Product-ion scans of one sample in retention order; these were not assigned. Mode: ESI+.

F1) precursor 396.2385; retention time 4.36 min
102.0535 16
110.0719 16
131.1148 53
136.0817 19
173.1314 19
182.0813 26
182.1126 14
225.1215 23
242.1487 65
244.1326 17
279.1302 100
280.1387 18
292.9028 17
294.2064 22
314.8429 24
318.1946 13
320.2438 19
330.1726 13
330.8526 14
331.8732 16
332.8569 17
340.6971 15
348.8871 20
350.8717 20
360.4066 14
368.2292 13
368.7658 29
381.2346 16

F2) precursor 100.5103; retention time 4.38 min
95.9554 43
97.0112 38
97.9274 29
98.9403 38
98.9672 34
98.9817 100

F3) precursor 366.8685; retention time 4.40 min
112.0802 15
127.0894 25
129.0993 100
130.0679 21
130.1134 18
199.8703 16
218.1335 17
225.0359 18
241.9139 16
244.1613 18
244.2412 18
267.2362 15
268.9040 20
277.8665 16
284.1523 19
285.1538 19
285.2834 15
286.2910 15
288.0648 15
301.9300 17
307.3314 24
314.6885 14
315.1313 17
321.9357 19
326.8264 16
332.3919 16
338.9160 21
339.8637 17

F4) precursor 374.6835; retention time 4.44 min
115.9598 15
129.1043 11
130.0869 19
147.1107 23
167.0791 66
185.0917 54
186.1141 8
215.1037 6
217.1374 23
218.1576 6
218.8660 10
226.1550 14
232.0013 9
233.0931 24
236.8768 8
236.9831 6
243.0785 9
244.1660 100
245.1181 10
245.1678 32
245.2006 6
266.7084 6
269.0007 7
273.9266 7
309.9582 6
333.7444 6
359.8415 7
365.9753 7

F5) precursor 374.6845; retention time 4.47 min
102.0540 11
104.0588 10
129.1021 10
133.9266 4
147.1135 7
149.9339 5
167.0812 52
168.0814 4
172.9598 4
185.0892 27
190.0632 4
195.0737 5
209.1328 4
217.1360 11
218.1378 6
226.1555 13
233.0996 16
234.1034 4
236.8783 8
244.1659 100
245.1340 8
245.1663 12
246.1347 4
254.8835 4
268.9100 5
289.0686 4
292.1573 5
353.0086 4

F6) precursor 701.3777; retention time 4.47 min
114.0957 11
184.1116 12
185.1649 24
213.1579 100
216.0917 23
228.1310 18
244.0939 78
246.1495 17
250.8579 15
327.2050 17
328.2081 19
340.1768 12
357.1818 12
358.1312 25
359.1268 42
427.1839 11
454.1908 15
455.1815 16
456.2474 28
471.2128 17
472.2062 54
489.2621 23
518.7796 14
548.9895 14
550.1456 13
557.2839 16
571.2638 15
571.2920 13

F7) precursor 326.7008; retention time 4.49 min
95.0845 25
103.0761 37
130.0503 31
147.0764 53
153.1257 18
169.1327 39
185.1643 45
187.1732 14
190.8816 14
197.1297 17
200.8719 21
202.8762 29
213.1648 21
218.8662 20
220.8862 17
236.8821 22
238.8927 14
244.1286 100
245.1365 13
246.8588 73
262.8851 21
264.8718 65
280.8879 13
282.8794 26
285.2789 78
286.2793 14
303.2997 20
310.2103 22

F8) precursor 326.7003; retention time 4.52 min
95.0875 7
97.0668 7
115.0842 9
130.0493 37
147.0790 40
149.1353 8
169.1334 34
183.1499 7
185.1651 36
190.8728 7
197.1270 20
202.8707 13
208.8819 7
213.1604 23
218.8684 12
226.8941 7
227.1048 23
236.8782 8
244.1282 100
245.1307 16
246.8602 30
264.8709 44
278.8903 7
282.8837 16
285.2793 26
294.1973 10
303.2969 7
310.2099 7

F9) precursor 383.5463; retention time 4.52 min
102.0550 41
115.0964 16
130.0490 26
132.1034 100
168.0728 17
202.1465 16
209.1028 21
221.2174 20
226.1136 63
231.1777 46
244.1370 17
258.1142 18
260.1708 16
266.1564 16
275.1477 17
300.1982 16
318.8389 16
331.1915 34
331.6869 28
338.6772 23
339.1834 24
339.7079 77
340.2021 30
340.7156 20
358.3768 16
381.2164 43
381.7242 16

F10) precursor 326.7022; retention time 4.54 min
111.1181 10
115.0853 9
117.0910 9
130.0500 20
147.0767 77
169.1311 38
170.1446 10
185.1631 39
197.1313 8
198.1323 11
200.8792 11
202.8747 19
211.1456 14
218.8705 16
227.1022 14
236.8699 8
244.1268 100
244.8871 11
245.1298 12
246.1319 12
246.8614 48
246.9106 8
264.8719 25
282.2114 8
282.8925 11
285.2754 15
303.2874 14
310.2046 13

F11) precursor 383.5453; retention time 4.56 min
102.0543 38
115.0865 12
132.1025 100
183.1229 12
226.1180 41
231.1652 14
232.1414 14
241.0828 12
243.1489 11
260.1596 21
264.1475 11
266.1689 12
299.1847 23
301.1507 10
317.2024 13
318.8350 10
322.6729 13
331.1959 17
331.7047 20
338.1424 13
339.7052 65
340.2009 22
355.1545 32
372.7210 16
373.2139 11
381.2193 35
381.7368 23

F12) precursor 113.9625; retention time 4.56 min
96.0104 16
96.0818 13
97.0641 14
97.9680 17
98.0066 100
99.0030 39
99.9541 17
100.9391 17
101.9534 12
102.0123 20
103.0192 28
104.0496 21
104.9502 30
105.0127 16
105.9441 20
106.0142 35
107.0113 35
108.9580 13
109.9627 24
111.9684 13
112.1108 39

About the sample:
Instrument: compact
Preparation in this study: Cultures grown on Cheese Curd Agar, extracted with acetonitrile, analysed by LC-MS/MS on a Bruker compact instrument.
Sample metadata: extract: acetonitrile; method: LC-MS/MS, Bruker compact; run type: medium control; medium: Cheese Curd Agar
Dataset: 20200304 WT laeA P.solitum extracts
